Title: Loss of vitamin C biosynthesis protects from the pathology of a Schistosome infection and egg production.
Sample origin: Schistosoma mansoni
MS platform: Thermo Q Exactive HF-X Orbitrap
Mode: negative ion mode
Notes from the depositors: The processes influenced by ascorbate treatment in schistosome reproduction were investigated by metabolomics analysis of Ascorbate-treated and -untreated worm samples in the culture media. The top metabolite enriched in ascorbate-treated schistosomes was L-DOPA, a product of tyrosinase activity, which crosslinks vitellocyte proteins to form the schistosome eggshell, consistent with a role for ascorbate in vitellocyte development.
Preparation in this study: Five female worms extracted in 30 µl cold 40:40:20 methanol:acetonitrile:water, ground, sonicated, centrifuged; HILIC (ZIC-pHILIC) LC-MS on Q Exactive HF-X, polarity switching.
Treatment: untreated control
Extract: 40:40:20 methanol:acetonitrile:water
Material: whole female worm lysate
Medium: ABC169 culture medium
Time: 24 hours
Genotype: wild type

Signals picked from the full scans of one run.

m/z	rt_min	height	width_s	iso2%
137.940	7.04	1.0e5	36	-
164.039	7.06	7.9e5	9	-
573.115	7.06	1.9e5	14	-
165.022	7.06	1.7e5	14	-
179.059	7.06	1.3e5	7	-
283.255	7.06	1.3e5	31	-
275.054	7.08	4.7e5	25	-
217.024	7.08	3.9e5	33	-
397.116	7.08	2.0e5	13	-
152.002	7.08	1.9e5	7	-
227.104	7.08	1.8e5	18	-
78.959	7.08	1.7e5	8	-
172.106	7.08	1.2e5	12	-
88.040	7.10	3.2e6	5	-
137.987	7.10	9.9e5	18	-
319.007	7.10	4.8e5	15	-
318.010	7.10	1.5e5	22	-
171.066	7.11	1.6e6	8	-
283.030	7.11	8.0e5	33	-
293.069	7.11	5.7e5	6	-
116.972	7.11	5.6e5	56	-
136.991	7.11	2.4e5	40	-
282.033	7.11	2.3e5	25	-
114.033	7.11	2.2e5	29	-
154.966	7.11	1.3e5	34	-
132.030	7.11	1.2e5	19	-
105.019	7.13	1.5e6	9	-
127.076	7.13	4.0e5	9	-
784.150	7.13	1.5e5	10	-
123.056	7.13	1.2e5	36	-
239.060	7.13	1.2e5	15	-
255.237	7.15	4.8e5	20	-
547.168	7.15	2.7e5	25	-
218.078	7.15	1.0e5	9	-
239.082	7.15	1.0e5	14	-
217.088	7.17	2.8e5	28	-
332.146	7.17	2.7e5	9	-
284.125	7.17	1.9e5	10	-
76.970	7.17	1.9e5	23	-
255.156	7.17	1.5e5	17	-
131.071	7.17	1.3e5	52	-
165.040	7.17	1.2e5	9	-
427.126	7.17	1.0e5	17	-
259.130	7.19	1.5e6	10	-
140.072	7.19	2.7e5	34	-
232.979	7.19	2.0e5	31	-
211.084	7.19	1.7e5	7	-
302.136	7.19	1.6e5	9	-
99.045	7.19	1.3e5	18	-
283.354	7.19	1.1e5	46	-
173.957	7.21	1.2e5	30	-
238.109	7.21	1.0e5	22	-
180.067	7.23	8.4e5	5	-
96.977	7.23	5.0e5	8	-
255.310	7.23	1.9e5	17	-
176.010	7.23	1.5e5	15	-
140.986	7.23	1.4e5	32	-
423.963	7.23	1.1e5	10	-
232.094	7.25	4.8e5	8	-
95.980	7.25	1.4e5	5	-
158.061	7.25	1.4e5	10	-
623.107	7.25	1.2e5	12	-
164.979	7.27	4.1e5	15	-
290.088	7.27	3.1e5	9	-
239.004	7.27	1.2e5	7	-
130.051	7.28	2.3e6	14	-
187.097	7.28	1.1e6	7	-
78.959	7.28	5.6e5	10	-
173.082	7.28	2.9e5	22	-
322.083	7.28	1.9e5	16	-
181.072	7.28	1.6e5	6	-
159.066	7.28	1.4e5	10	-
101.025	7.30	2.1e6	6	-
323.079	7.30	1.1e6	8	-
316.123	7.30	3.1e5	12	-
361.007	7.30	2.9e5	29	-
217.025	7.30	2.4e5	24	-
327.182	7.30	2.2e5	7	-
110.025	7.30	2.1e5	48	-
132.946	7.30	2.0e5	20	-
299.063	7.30	1.9e5	8	-
300.491	7.30	1.6e5	15	-
104.035	7.30	1.4e5	15	-
146.046	7.30	1.2e5	9	-
88.039	7.32	1.6e6	16	-
170.997	7.32	5.2e5	10	-
256.096	7.32	5.1e5	14	-
197.022	7.32	4.4e5	11	-
216.970	7.32	3.9e5	26	-
114.028	7.32	2.8e5	17	-
325.184	7.32	2.0e5	18	-
139.007	7.32	1.5e5	11	-
159.030	7.32	1.4e5	20	-
78.959	7.34	9.0e5	7	-
287.052	7.34	4.2e5	7	-
165.015	7.34	4.1e5	10	-
306.100	7.34	3.5e5	10	-
398.120	7.34	2.7e5	12	-
200.054	7.34	2.3e5	9	-
184.061	7.34	2.1e5	61	-
214.072	7.34	1.5e5	8	-
111.009	7.34	1.5e5	23	-
77.830	7.34	1.3e5	6	-
253.915	7.34	1.3e5	17	-
191.067	7.36	1.5e6	8	-
298.114	7.36	1.2e6	9	-
171.006	7.36	1.2e6	11	-
168.043	7.36	5.7e5	14	-
72.993	7.36	4.2e5	14	-
269.107	7.36	3.7e5	11	-
374.075	7.36	2.6e5	10	-
328.116	7.36	2.1e5	7	-
308.099	7.36	1.8e5	16	-
253.010	7.36	1.5e5	10	-
161.045	7.38	1.7e6	25	-
167.021	7.38	1.6e6	10	-
143.035	7.38	1.4e6	28	-
215.027	7.38	1.1e6	11	-
375.154	7.38	9.9e5	8	-
85.029	7.38	7.6e5	15	-
318.096	7.38	6.6e5	9	-
131.035	7.38	5.6e5	33	-
161.057	7.38	5.2e5	9	-
549.175	7.38	5.1e5	8	-
225.404	7.38	4.7e5	16	-
573.115	7.38	4.3e5	8	-
236.078	7.38	3.7e5	9	-
152.996	7.38	3.7e5	12	-
215.041	7.38	3.2e5	19	-
95.014	7.38	3.1e5	14	-
607.133	7.38	2.6e5	12	-
145.999	7.38	2.5e5	17	-
156.067	7.38	1.6e5	19	-
226.049	7.38	1.2e5	6	-
164.980	7.40	9.1e5	9	-
165.040	7.40	6.2e5	9	-
116.035	7.40	4.7e5	26	-
111.020	7.40	3.8e5	15	-
806.278	7.40	2.6e5	9	-
160.061	7.40	1.7e5	7	-
101.024	7.42	2.5e6	15	-
71.014	7.42	2.2e6	15	-
245.043	7.42	1.3e6	8	-
191.056	7.42	7.2e5	8	-
72.009	7.42	5.2e5	8	-
112.016	7.42	2.4e5	14	-
255.239	7.42	2.0e5	25	-
213.186	7.42	1.8e5	32	-
283.192	7.42	1.3e5	44	-
283.176	7.42	1.3e5	36	-
77.853	7.42	1.2e5	27	-
127.897	7.42	1.1e5	14	-
77.887	7.42	1.1e5	28	-
170.043	7.44	1.1e6	16	-
184.028	7.44	7.1e5	17	-
242.052	7.44	6.2e5	22	-
165.057	7.44	5.7e5	15	-
149.045	7.44	5.5e5	10	-
186.017	7.44	3.6e5	15	-
165.026	7.44	3.3e5	10	-
125.024	7.44	2.6e5	20	-
382.135	7.44	2.6e5	8	-
199.070	7.44	2.5e5	9	-
300.492	7.44	2.5e5	29	-
350.031	7.44	2.4e5	19	-
118.074	7.44	1.9e5	14	-
144.066	7.44	1.5e5	45	-
77.876	7.44	1.2e5	42	-
325.125	7.45	7.6e5	14	-
228.064	7.45	7.4e5	11	-
293.010	7.45	3.8e5	11	-
86.025	7.45	2.9e5	11	-
199.134	7.45	2.4e5	14	-
117.056	7.45	1.9e5	9	-
119.011	7.45	1.7e5	60	-
77.819	7.45	1.5e5	24	-
185.082	7.45	1.5e5	40	-
137.035	7.45	1.3e5	11	-
83.014	7.45	1.2e5	15	-
164.980	7.47	1.4e6	7	-
165.015	7.47	1.0e6	16	-
75.009	7.47	5.1e5	50	-
215.028	7.47	4.3e5	7	-
121.005	7.47	3.7e5	15	-
225.406	7.47	3.3e5	14	-
77.040	7.47	2.7e5	15	-
321.004	7.47	2.2e5	32	-
88.043	7.49	8.3e5	11	-
218.078	7.49	3.9e5	9	-
172.832	7.49	3.0e5	19	-
255.158	7.49	1.9e5	63	-
177.040	7.49	1.9e5	24	-
253.217	7.49	1.7e5	6	-
131.071	7.49	1.3e5	12	-
179.014	7.49	1.3e5	17	-
213.150	7.51	1.4e5	34	-
103.040	7.51	1.0e5	11	-
136.991	7.53	2.9e5	18	-
96.976	7.53	2.6e5	17	-
255.308	7.53	1.9e5	62	-
